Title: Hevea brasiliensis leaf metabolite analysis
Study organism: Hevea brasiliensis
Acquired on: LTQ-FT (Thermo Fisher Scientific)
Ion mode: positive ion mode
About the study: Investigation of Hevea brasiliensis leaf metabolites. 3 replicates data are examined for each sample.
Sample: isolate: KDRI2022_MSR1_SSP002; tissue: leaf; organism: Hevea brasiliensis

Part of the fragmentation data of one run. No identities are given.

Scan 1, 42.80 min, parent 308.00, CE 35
small [≤ 25 %]: 175.11 / 208.08 / 209.09 / 245.11
large [> 25 %]: 201.99 / 244.02 / 265.94 / 279.99

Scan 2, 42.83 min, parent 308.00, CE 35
small [≤ 25 %]: 175.01 / 180.17 / 208.08 / 209.10 / 245.07
large [> 25 %]: 202.00 / 244.06 / 265.96 / 280.00

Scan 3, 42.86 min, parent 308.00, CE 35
small [≤ 25 %]: 175.10 / 180.12 / 208.09 / 209.11 / 245.06
large [> 25 %]: 202.00 / 244.06 / 265.94 / 279.99

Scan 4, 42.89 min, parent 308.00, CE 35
small [≤ 25 %]: 175.08 / 180.11 / 208.12 / 209.18 / 245.11
large [> 25 %]: 201.98 / 244.05 / 266.01 / 279.98

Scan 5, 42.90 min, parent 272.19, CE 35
small [≤ 25 %]: 161.96 / 228.05
large [> 25 %]: 147.48 / 164.18 / 191.19 / 206.05 / 215.94 / 232.14 / 244.15 / 254.30

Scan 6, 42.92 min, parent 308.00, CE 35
small [≤ 25 %]: 174.98 / 180.10 / 208.08 / 209.10 / 238.05 / 245.05
large [> 25 %]: 201.98 / 244.05 / 265.95 / 280.03

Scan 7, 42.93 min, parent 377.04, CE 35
large [> 25 %]: 307.98 / 308.98

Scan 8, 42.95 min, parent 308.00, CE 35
small [≤ 25 %]: 175.08 / 180.16 / 208.07 / 209.17 / 237.99 / 245.13
large [> 25 %]: 202.05 / 244.06 / 265.94 / 280.02

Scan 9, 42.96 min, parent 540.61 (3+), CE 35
small [≤ 25 %]: 472.84 / 482.89 / 491.52 / 497.95 / 509.85 / 523.41 / 525.63 / 679.96
large [> 25 %]: 736.30 / 736.95

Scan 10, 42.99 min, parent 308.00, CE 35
small [≤ 25 %]: 175.10 / 180.07 / 208.14 / 209.12 / 245.14
large [> 25 %]: 201.99 / 244.06 / 265.94 / 280.00

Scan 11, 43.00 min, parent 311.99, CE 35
small [≤ 25 %]: 176.97 / 204.02 / 206.07 / 210.09 / 211.06 / 247.07
large [> 25 %]: 246.08 / 248.10 / 269.92 / 283.95

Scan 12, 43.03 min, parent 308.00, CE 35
small [≤ 25 %]: 175.00 / 180.05 / 208.06 / 209.19 / 238.07 / 245.06
large [> 25 %]: 202.06 / 244.05 / 265.97 / 279.99

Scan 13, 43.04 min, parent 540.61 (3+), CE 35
small [≤ 25 %]: 326.75 / 472.07 / 472.90 / 483.62 / 491.87 / 496.37 / 509.71 / 522.91 / 525.65
large [> 25 %]: 736.55

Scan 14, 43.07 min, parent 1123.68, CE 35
small [≤ 25 %]: 994.59 / 1037.62 / 1095.67 / 1105.63
large [> 25 %]: 1065.60

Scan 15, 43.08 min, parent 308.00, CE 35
small [≤ 25 %]: 175.06 / 180.06 / 208.07 / 209.10 / 245.12
large [> 25 %]: 201.99 / 244.04 / 265.93 / 280.02

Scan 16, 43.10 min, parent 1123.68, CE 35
small [≤ 25 %]: 994.58 / 1037.59 / 1066.60 / 1095.63
large [> 25 %]: 1065.63 / 1105.65

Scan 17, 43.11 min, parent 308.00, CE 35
small [≤ 25 %]: 175.06 / 180.09 / 208.08 / 209.12 / 245.08
large [> 25 %]: 201.97 / 244.07 / 265.93 / 279.99

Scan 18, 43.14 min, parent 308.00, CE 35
small [≤ 25 %]: 175.08 / 208.07 / 209.10 / 245.15
large [> 25 %]: 201.97 / 244.06 / 266.00 / 280.06

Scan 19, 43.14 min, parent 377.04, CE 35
large [> 25 %]: 307.97 / 308.95

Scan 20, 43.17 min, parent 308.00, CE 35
small [≤ 25 %]: 174.99 / 180.11 / 208.07 / 209.16 / 245.04
large [> 25 %]: 202.01 / 244.04 / 265.95 / 280.01

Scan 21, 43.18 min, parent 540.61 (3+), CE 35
small [≤ 25 %]: 379.14 / 404.71 / 440.47 / 451.18 / 522.37 / 523.26 / 525.48
large [> 25 %]: 327.18 / 472.79 / 736.39

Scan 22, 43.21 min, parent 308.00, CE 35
small [≤ 25 %]: 175.00 / 180.13 / 208.13 / 209.09 / 237.94 / 245.07
large [> 25 %]: 201.97 / 244.07 / 265.96 / 280.02

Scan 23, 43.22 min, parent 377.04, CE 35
large [> 25 %]: 308.00 / 308.99

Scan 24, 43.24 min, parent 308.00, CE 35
small [≤ 25 %]: 175.10 / 180.12 / 208.12 / 209.11 / 238.06 / 245.06
large [> 25 %]: 201.99 / 244.06 / 265.92 / 279.98

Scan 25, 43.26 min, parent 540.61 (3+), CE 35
large [> 25 %]: 327.29 / 473.01 / 481.89 / 482.89 / 491.21 / 506.00 / 509.70 / 523.35 / 679.90 / 736.49

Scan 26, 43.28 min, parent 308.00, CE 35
small [≤ 25 %]: 175.04 / 180.13 / 208.09 / 209.17 / 245.05
large [> 25 %]: 202.10 / 244.05 / 265.94 / 279.99

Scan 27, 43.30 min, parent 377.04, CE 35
large [> 25 %]: 307.98 / 308.99

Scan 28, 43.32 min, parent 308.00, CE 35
small [≤ 25 %]: 175.10 / 180.13 / 208.12 / 209.20 / 237.99 / 245.09
large [> 25 %]: 202.09 / 244.07 / 265.95 / 280.00

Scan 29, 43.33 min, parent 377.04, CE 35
large [> 25 %]: 308.04 / 309.00

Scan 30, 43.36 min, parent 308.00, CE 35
small [≤ 25 %]: 174.94 / 180.10 / 208.08 / 209.18 / 238.03 / 245.08
large [> 25 %]: 201.96 / 244.07 / 265.93 / 280.02

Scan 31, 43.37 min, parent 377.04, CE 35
large [> 25 %]: 307.96 / 308.96

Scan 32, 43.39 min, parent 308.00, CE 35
small [≤ 25 %]: 175.09 / 180.08 / 208.09 / 209.08 / 238.03 / 245.06
large [> 25 %]: 202.01 / 244.05 / 265.96 / 280.00

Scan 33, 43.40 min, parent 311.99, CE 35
small [≤ 25 %]: 177.01 / 204.04 / 206.08 / 210.11 / 211.08 / 247.11
large [> 25 %]: 246.06 / 248.07 / 269.96 / 283.99

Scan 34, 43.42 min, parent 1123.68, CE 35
small [≤ 25 %]: 994.59 / 1037.60 / 1066.71 / 1095.63 / 1105.66
large [> 25 %]: 1065.60

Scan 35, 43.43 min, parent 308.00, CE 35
small [≤ 25 %]: 175.08 / 180.05 / 208.08 / 209.09 / 238.08 / 245.05
large [> 25 %]: 202.02 / 244.03 / 265.97 / 280.01

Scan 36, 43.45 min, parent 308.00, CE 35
small [≤ 25 %]: 175.07 / 180.07 / 208.09 / 209.10 / 238.02 / 245.13
large [> 25 %]: 201.99 / 244.06 / 265.92 / 280.00

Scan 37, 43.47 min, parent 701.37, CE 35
small [≤ 25 %]: 365.10 / 421.26 / 540.41
large [> 25 %]: 539.35

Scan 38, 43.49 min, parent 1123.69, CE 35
small [≤ 25 %]: 994.57 / 1037.63 / 1066.62 / 1095.66 / 1105.65
large [> 25 %]: 1065.60

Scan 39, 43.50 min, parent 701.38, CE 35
small [≤ 25 %]: 365.14 / 540.42
large [> 25 %]: 539.36

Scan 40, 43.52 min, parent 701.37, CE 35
small [≤ 25 %]: 365.19 / 540.32
large [> 25 %]: 539.34

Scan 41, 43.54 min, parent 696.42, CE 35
small [≤ 25 %]: 337.19 / 659.50 / 677.36 / 681.93 / 683.30
large [> 25 %]: 355.04 / 499.33 / 516.87 / 661.19 / 678.86

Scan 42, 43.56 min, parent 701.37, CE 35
small [≤ 25 %]: 365.18 / 540.40
large [> 25 %]: 539.39

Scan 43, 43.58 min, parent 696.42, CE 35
small [≤ 25 %]: 222.93 / 429.04 / 553.35 / 583.60
large [> 25 %]: 337.34 / 499.27 / 516.48 / 661.25 / 678.44 / 679.32

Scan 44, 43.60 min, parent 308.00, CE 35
small [≤ 25 %]: 174.99 / 180.10 / 208.13 / 209.13 / 237.91 / 245.18
large [> 25 %]: 202.00 / 244.08 / 265.93 / 280.02

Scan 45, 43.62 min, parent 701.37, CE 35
small [≤ 25 %]: 365.12 / 540.34
large [> 25 %]: 539.35

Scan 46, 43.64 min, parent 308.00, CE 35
small [≤ 25 %]: 175.05 / 180.13 / 208.08 / 209.13 / 245.11
large [> 25 %]: 201.99 / 244.06 / 266.00 / 280.00

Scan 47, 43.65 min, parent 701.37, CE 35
small [≤ 25 %]: 365.13 / 540.44
large [> 25 %]: 539.35

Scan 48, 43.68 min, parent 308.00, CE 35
small [≤ 25 %]: 175.01 / 180.07 / 208.07 / 209.08 / 237.97 / 245.12
large [> 25 %]: 201.99 / 244.07 / 265.94 / 279.99

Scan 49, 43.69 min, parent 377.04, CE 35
large [> 25 %]: 308.01 / 309.02

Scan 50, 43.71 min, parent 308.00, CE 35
small [≤ 25 %]: 175.00 / 208.09 / 209.11 / 245.05
large [> 25 %]: 201.99 / 244.03 / 266.01 / 280.00

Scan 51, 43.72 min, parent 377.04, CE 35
large [> 25 %]: 307.98 / 308.98

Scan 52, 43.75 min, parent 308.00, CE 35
small [≤ 25 %]: 175.02 / 180.11 / 208.07 / 209.08 / 245.12
large [> 25 %]: 201.99 / 244.07 / 265.93 / 280.00

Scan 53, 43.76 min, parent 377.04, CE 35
large [> 25 %]: 308.01 / 308.99

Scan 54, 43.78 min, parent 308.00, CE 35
small [≤ 25 %]: 175.05 / 180.14 / 208.12 / 209.12 / 245.06
large [> 25 %]: 202.02 / 244.05 / 265.94 / 280.03

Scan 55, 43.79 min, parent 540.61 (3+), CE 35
small [≤ 25 %]: 313.98 / 472.31 / 491.26 / 494.57 / 522.45 / 523.37 / 679.65 / 737.05
large [> 25 %]: 327.21 / 736.34

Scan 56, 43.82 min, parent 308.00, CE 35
small [≤ 25 %]: 175.09 / 180.03 / 208.09 / 209.19 / 238.01 / 245.12
large [> 25 %]: 202.01 / 244.05 / 265.95 / 279.97

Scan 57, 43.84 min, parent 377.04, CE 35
large [> 25 %]: 307.97 / 308.97

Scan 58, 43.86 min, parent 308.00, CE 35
small [≤ 25 %]: 174.89 / 180.10 / 208.06 / 209.16 / 238.03 / 245.06
large [> 25 %]: 202.07 / 244.06 / 265.94 / 280.02

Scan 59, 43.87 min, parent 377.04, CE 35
large [> 25 %]: 307.98 / 308.98

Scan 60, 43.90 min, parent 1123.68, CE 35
small [≤ 25 %]: 994.60 / 1037.61 / 1066.67 / 1095.63 / 1105.65
large [> 25 %]: 1065.61
